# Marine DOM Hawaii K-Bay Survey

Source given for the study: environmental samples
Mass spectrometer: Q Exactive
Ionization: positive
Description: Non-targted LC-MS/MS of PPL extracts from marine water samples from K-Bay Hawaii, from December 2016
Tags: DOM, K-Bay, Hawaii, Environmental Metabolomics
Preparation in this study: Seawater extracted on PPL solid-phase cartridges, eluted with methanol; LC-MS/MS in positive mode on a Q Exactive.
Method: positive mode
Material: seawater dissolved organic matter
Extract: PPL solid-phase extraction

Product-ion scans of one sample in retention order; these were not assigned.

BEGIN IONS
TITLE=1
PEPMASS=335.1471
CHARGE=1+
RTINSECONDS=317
81.0701 4
95.0855 3
97.0649 3
105.0699 3
109.0649 4
113.0598 5
119.0854 4
123.0805 4
137.0596 3
145.1012 4
151.0761 4
155.0704 4
157.1012 4
159.0805 3
159.1170 4
165.0908 3
171.1170 3
173.0957 3
185.1324 3
187.1119 3
191.1064 3
201.1273 3
211.1115 3
229.1227 5
243.1016 3
243.1384 6
257.1150 4
271.1324 5
289.1431 7
290.1410 3
299.1275 4
317.1384 11
317.1754 4
318.1354 6
318.1720 3
335.1466 100
END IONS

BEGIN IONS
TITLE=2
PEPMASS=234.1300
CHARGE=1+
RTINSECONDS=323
97.0649 19
111.0441 16
125.0598 74
126.0632 7
143.0704 4
152.0790 5
153.0548 100
154.0581 11
157.0862 34
175.1118 4
185.0809 53
186.0844 7
END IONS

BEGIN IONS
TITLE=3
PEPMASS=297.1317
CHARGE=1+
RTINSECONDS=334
81.0705 8
93.0699 7
95.0493 16
95.0858 7
105.0700 8
107.0491 7
107.0859 8
109.0648 10
119.0856 6
121.0649 7
123.0807 12
130.0864 12
133.1011 6
135.0803 8
137.0600 7
147.0804 8
151.0755 8
153.0544 8
161.0959 8
167.0704 8
173.0963 7
187.1120 6
191.1077 7
201.1274 6
205.1226 6
219.1022 11
233.1176 11
235.1327 7
245.1169 7
251.1265 6
261.1492 8
263.1274 10
279.1217 12
279.1594 6
281.1377 10
297.1302 100
END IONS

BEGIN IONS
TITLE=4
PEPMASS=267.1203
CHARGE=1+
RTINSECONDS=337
83.0858 5
89.0598 100
101.0962 13
107.0703 4
111.0441 5
133.0860 33
145.1224 20
161.0963 4
177.1125 10
189.0909 5
195.1227 15
203.1064 5
207.1010 5
249.1119 7
249.1476 5
251.1853 61
267.1201 93
END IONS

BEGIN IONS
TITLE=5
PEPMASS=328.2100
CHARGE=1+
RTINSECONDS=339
81.0700 40
93.0698 35
95.0490 38
95.0854 30
97.0646 34
98.9844 46
99.0442 32
105.0697 36
107.0857 45
109.0649 33
111.0439 48
119.0855 42
121.0645 33
121.1012 37
123.0805 44
125.0598 36
137.0959 39
151.0752 35
153.0908 34
161.0961 41
165.0906 35
171.1162 34
173.0961 35
175.1116 35
177.0907 36
191.1060 35
205.0859 40
215.1066 36
219.1376 36
229.1220 45
233.1172 39
247.1325 64
265.1418 77
275.1269 57
293.1378 100
311.1477 62
END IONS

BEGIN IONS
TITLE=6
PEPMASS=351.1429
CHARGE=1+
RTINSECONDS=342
143.0855 5
145.1015 5
157.1011 5
159.1171 5
161.0959 5
171.1168 5
173.0960 4
175.1122 4
185.1324 4
187.1112 4
189.0914 5
199.1121 5
203.1068 5
213.1266 4
217.1234 4
227.1067 4
229.1231 4
233.1156 5
241.1209 5
243.1385 5
245.1176 6
245.1538 4
259.1328 6
271.1327 5
273.1487 4
287.1273 9
287.1635 4
289.1429 8
305.1380 8
315.1599 6
317.1384 6
333.1330 10
333.1696 7
334.1697 5
335.1489 11
351.1416 100
END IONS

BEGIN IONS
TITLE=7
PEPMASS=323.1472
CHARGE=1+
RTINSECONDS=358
93.0701 2
95.0856 3
101.0598 3
107.0859 3
123.0806 2
131.0855 2
133.1011 2
145.1013 2
157.1018 3
161.0961 3
171.1169 3
173.1331 3
175.1117 2
185.1326 2
189.0910 2
189.1277 2
203.1074 3
217.1216 3
231.1369 4
243.1379 2
245.1174 3
245.1534 2
247.1330 3
259.1331 5
277.1449 3
278.1415 3
283.0844 4
287.1280 3
287.1641 3
289.1441 3
301.0951 4
305.1376 6
306.1380 3
306.1730 2
307.1538 4
323.1468 100
END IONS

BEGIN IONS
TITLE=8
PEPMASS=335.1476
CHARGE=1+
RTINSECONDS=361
95.0490 2
95.0855 3
107.0856 3
113.0597 3
115.0755 3
119.0857 4
123.0807 4
137.0601 4
137.0963 3
145.1010 2
147.0802 2
151.0756 4
157.1009 3
159.1173 3
165.0916 4
171.1171 3
187.0964 3
201.1118 4
201.1279 3
211.1126 3
229.1227 4
240.1317 3
243.1381 3
257.1176 3
271.0848 4
271.1316 4
271.1693 3
272.1573 4
289.1440 4
299.1276 3
317.1388 6
317.1752 4
318.1378 2
318.1720 3
319.1548 3
335.1468 100
END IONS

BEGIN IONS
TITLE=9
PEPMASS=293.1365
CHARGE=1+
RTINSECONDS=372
101.0598 60
102.0631 4
123.0803 3
201.1119 3
229.0745 4
229.1224 2
233.1160 3
247.0852 4
247.1310 3
253.1036 3
275.1277 3
293.1357 100
END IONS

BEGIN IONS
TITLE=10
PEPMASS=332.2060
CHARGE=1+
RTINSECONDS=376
81.0701 64
93.0700 50
95.0495 49
95.0856 53
97.0647 47
107.0857 64
111.0441 50
111.0808 56
119.0862 46
121.0648 58
121.1013 43
123.0804 50
131.0859 43
135.0807 45
137.0598 54
137.0960 47
139.0752 71
145.1012 44
157.1015 44
161.0957 45
162.0199 87
165.0912 49
171.1173 49
177.0910 43
215.1431 62
233.1542 77
261.1490 87
269.1531 56
273.1492 44
279.1594 100
283.1184 48
287.1281 45
287.1642 73
301.1181 47
315.1226 48
315.1588 94
END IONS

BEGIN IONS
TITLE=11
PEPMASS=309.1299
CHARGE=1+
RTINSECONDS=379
101.0597 6
121.0649 3
135.0806 3
140.0377 66
161.0967 3
245.1548 3
265.1425 3
273.1482 3
291.1220 3
291.1588 7
292.1577 13
309.1304 100
END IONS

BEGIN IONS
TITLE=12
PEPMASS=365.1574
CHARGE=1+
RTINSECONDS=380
95.0854 3
107.0857 5
109.0647 3
111.0440 4
123.0803 3
133.1013 4
135.0803 3
145.1010 4
171.1167 5
173.0961 4
177.0912 4
185.1325 3
199.1124 5
203.1065 3
213.1272 4
215.1071 3
231.1376 4
259.1321 4
273.1490 4
283.1323 3
285.1480 4
287.1639 4
301.1430 6
301.1798 4
303.1581 6
313.1420 4
319.1530 5
329.1376 4
329.1749 4
331.1524 6
343.1116 9
347.1482 8
347.1854 4
348.1499 4
349.1642 11
365.1567 100
END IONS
